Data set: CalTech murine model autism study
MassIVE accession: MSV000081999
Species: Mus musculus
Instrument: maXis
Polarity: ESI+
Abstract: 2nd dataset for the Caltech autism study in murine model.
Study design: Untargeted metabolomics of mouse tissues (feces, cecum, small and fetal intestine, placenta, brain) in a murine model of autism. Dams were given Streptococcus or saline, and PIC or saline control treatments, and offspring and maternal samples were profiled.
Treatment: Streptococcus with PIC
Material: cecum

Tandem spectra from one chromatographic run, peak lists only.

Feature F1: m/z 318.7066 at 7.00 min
> 10 %: [97.993	257.168	266.169	307.198	307.701	316.203]
≤ 10 %: [248.159	286.683	295.688	316.703]

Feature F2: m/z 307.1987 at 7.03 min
> 10 %: [97.990	113.965	187.113	190.106	205.127	256.145	295.692	304.701	305.280	307.195]

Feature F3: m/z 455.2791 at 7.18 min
> 10 %: [98.984	155.010	173.021	229.048	313.275	314.277	381.239	436.283	455.282]
≤ 10 %: [282.278]

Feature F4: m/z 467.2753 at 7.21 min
> 10 %: [98.983	121.068	155.011	173.021	229.049	247.058	465.371	467.271]
≤ 10 %: [223.148	465.330]

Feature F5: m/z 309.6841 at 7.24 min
> 10 %: [211.124	226.146	238.118	243.053	248.142	257.149	266.153	268.902	278.161	300.198]

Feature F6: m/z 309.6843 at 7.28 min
> 10 %: [107.084	123.118	149.014	203.020	225.116	248.141	257.148	266.152	277.151	278.164]

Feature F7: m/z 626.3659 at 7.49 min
> 10 %: [286.067	292.299	534.317	626.367]
≤ 10 %: [207.007	225.014	243.024	268.055	287.074	293.301]

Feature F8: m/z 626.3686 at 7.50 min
> 10 %: [286.068	292.299	534.320	626.367]
≤ 10 %: [207.004	243.027	293.309	310.306	390.279	535.322]

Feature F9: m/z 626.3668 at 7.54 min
> 10 %: [286.069	292.300	534.319	626.369]
≤ 10 %: [225.013	243.025	287.075	293.304	310.311	608.360]

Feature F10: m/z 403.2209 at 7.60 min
> 10 %: [121.103	385.347	403.221]
≤ 10 %: [95.086	130.052	147.079	177.160	209.013	360.300	401.343]

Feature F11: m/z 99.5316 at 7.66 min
> 10 %: [87.049	87.097]

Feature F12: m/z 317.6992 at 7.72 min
> 10 %: [247.157	294.682	303.686	304.191	306.191	306.693	307.194	315.194	315.696	317.703]
